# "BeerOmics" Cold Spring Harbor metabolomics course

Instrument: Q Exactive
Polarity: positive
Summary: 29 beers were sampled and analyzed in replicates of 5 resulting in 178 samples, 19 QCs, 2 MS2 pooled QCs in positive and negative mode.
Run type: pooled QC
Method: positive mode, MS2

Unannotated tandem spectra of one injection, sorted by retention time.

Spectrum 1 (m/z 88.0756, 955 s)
strong (>30%): 70.065 88.076
medium (5-30%): 72.998

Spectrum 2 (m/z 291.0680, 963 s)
strong (>30%): 291.068
medium (5-30%): 72.081 83.060 115.036 216.265 245.058 273.109

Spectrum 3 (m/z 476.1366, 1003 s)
strong (>30%): 476.136
medium (5-30%): 278.063 304.833 458.125
weak (<5%): 246.302 281.020

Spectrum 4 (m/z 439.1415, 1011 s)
strong (>30%): 439.141
medium (5-30%): 214.028 214.054 277.090 304.812 304.849
weak (<5%): 110.076 169.993 250.941

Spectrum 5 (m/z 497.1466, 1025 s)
strong (>30%): 497.147
medium (5-30%): 98.984 140.880 188.065

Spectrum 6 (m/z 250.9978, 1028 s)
strong (>30%): 176.961
medium (5-30%): 56.357 59.049 96.995 222.630
weak (<5%): 54.137 128.432 150.391

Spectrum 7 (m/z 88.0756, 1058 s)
strong (>30%): 70.065 88.076
medium (5-30%): 72.998

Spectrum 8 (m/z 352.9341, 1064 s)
strong (>30%): 98.984 158.960 176.971
medium (5-30%): 64.979 78.994 97.005
weak (<5%): 51.000

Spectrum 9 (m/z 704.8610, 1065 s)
strong (>30%): 98.984 158.960 176.971
medium (5-30%): 97.005 352.934
weak (<5%): 51.000 64.979 78.994

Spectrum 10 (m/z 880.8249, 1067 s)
strong (>30%): 98.984 158.960 176.971 352.934
medium (5-30%): 97.005
weak (<5%): 64.979 78.994

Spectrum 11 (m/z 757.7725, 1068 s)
strong (>30%): 248.900 266.912 307.868 310.855 328.867 387.834 405.847 423.857 581.809
medium (5-30%): 86.052 106.905 136.908 154.919 162.068 188.924 200.880 218.890 230.891 232.907 244.908 304.844 309.849 313.114 325.879 327.858 385.253 446.868 447.419 476.498 514.181 563.796 571.027

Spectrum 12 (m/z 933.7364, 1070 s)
strong (>30%): 581.809
medium (5-30%): 136.113 188.924 248.901 266.911 307.869 309.847 310.858 325.879 328.866 387.835 405.848 547.870

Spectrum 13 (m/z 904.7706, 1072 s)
strong (>30%): 98.984 158.960 176.971 552.844
medium (5-30%): 64.979 78.994 97.005 236.937 376.880 481.817 542.537 848.008

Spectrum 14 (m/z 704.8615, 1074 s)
strong (>30%): 98.984 158.960 176.971
medium (5-30%): 97.005 352.935
weak (<5%): 51.000 64.979 78.994

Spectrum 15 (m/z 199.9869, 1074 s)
strong (>30%): 158.960 176.971
medium (5-30%): 51.000 64.979 66.994 78.994 97.005 98.984 199.987
weak (<5%): 95.997 190.987

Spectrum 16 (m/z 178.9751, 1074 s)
strong (>30%): 100.988 160.965 178.975
medium (5-30%): 51.000 64.979 78.994 97.005 98.984 158.960 176.971
weak (<5%): 66.983 66.994 80.998 95.997 98.002 99.009 118.999 136.021 142.954 164.040

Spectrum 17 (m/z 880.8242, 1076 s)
strong (>30%): 98.984 158.960 176.971 352.934
medium (5-30%): 97.005
weak (<5%): 64.979 78.994 199.988

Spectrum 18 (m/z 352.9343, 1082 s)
strong (>30%): 98.984 158.960 176.971
medium (5-30%): 64.979 78.994 97.005
weak (<5%): 51.000 66.995 212.058

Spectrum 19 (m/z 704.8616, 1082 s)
strong (>30%): 98.984 158.960 176.971
medium (5-30%): 97.005 352.934
weak (<5%): 51.000 64.979 78.994 216.261

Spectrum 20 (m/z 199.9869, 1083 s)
strong (>30%): 64.979 158.960 176.971
medium (5-30%): 51.000 66.994 78.994 97.005 98.984 199.987
weak (<5%): 95.997 140.949 190.987

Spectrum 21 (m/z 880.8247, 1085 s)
strong (>30%): 98.984 158.960 176.971 352.934
medium (5-30%): 97.005 215.851
weak (<5%): 64.979 78.994 126.931 304.825 613.880 653.371

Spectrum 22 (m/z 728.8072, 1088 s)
strong (>30%): 98.984 158.961 176.971 552.844
medium (5-30%): 51.000 64.979 78.994 97.005 111.103 199.100 217.817 218.926 223.208 236.937 278.902 647.504

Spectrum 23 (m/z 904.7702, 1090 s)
strong (>30%): 98.984 158.960 176.971 552.844
medium (5-30%): 64.979 97.004 138.929 186.909 217.052 217.075 236.939 298.891 304.828 455.508 465.354

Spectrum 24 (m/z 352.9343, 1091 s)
strong (>30%): 98.984 158.960 176.971
medium (5-30%): 51.000 64.979 78.994 97.005
weak (<5%): 212.046

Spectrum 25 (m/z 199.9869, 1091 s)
strong (>30%): 158.960 176.971
medium (5-30%): 51.000 64.979 66.995 78.994 97.005 98.984 199.988
weak (<5%): 74.096 95.997 98.903 140.950

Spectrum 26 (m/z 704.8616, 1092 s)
strong (>30%): 158.960 176.971
medium (5-30%): 97.005 98.984 352.934
weak (<5%): 51.000 64.979 78.994

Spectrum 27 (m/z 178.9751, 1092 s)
strong (>30%): 100.988 160.965 178.975
medium (5-30%): 51.000 64.979 66.983 78.994 97.005 98.984 158.961 176.971
weak (<5%): 66.994 71.033 80.998 99.009 119.000 135.013 136.022

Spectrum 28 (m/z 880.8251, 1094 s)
strong (>30%): 98.984 158.960 176.971 352.935
medium (5-30%): 97.005 215.828 215.852
weak (<5%): 67.882 95.007 162.212 304.826

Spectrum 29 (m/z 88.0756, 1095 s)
strong (>30%): 70.065 88.076
medium (5-30%): 72.998

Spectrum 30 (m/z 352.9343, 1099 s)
strong (>30%): 98.984 158.960 176.971
medium (5-30%): 64.979 78.994 97.005
weak (<5%): 51.000 66.994

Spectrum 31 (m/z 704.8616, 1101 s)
strong (>30%): 98.984 158.960 176.971
medium (5-30%): 97.005 217.111 352.935
weak (<5%): 64.979 78.994

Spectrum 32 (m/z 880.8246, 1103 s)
strong (>30%): 98.984 158.960 176.971 352.935
medium (5-30%): 132.845 147.136 217.124 560.963 780.890
weak (<5%): 64.967 89.089

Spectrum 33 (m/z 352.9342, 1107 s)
strong (>30%): 98.984 158.960 176.971
medium (5-30%): 64.979 78.994 97.005
weak (<5%): 51.000

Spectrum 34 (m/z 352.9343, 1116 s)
strong (>30%): 98.984 158.960 176.971
medium (5-30%): 51.000 64.979 78.994 97.005

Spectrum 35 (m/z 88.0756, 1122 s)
strong (>30%): 70.065 88.076
medium (5-30%): 72.998

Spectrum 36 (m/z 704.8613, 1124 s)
strong (>30%): 98.984 158.961 176.971 213.197
medium (5-30%): 304.812 304.847 352.934
weak (<5%): 54.923

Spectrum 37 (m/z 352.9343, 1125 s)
strong (>30%): 98.984 158.960 176.971
medium (5-30%): 64.979 78.994 97.005
weak (<5%): 51.000

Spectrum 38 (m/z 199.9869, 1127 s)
strong (>30%): 64.979 158.960 176.971
medium (5-30%): 51.000 66.994 74.096 78.994 97.005 98.984
weak (<5%): 174.904

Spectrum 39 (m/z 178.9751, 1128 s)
strong (>30%): 98.984 100.988 160.965 178.975
medium (5-30%): 51.000 64.979 78.994 85.121 97.005 136.021 158.960 159.040 176.970

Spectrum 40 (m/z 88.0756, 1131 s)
strong (>30%): 70.065 88.076
medium (5-30%): 72.998
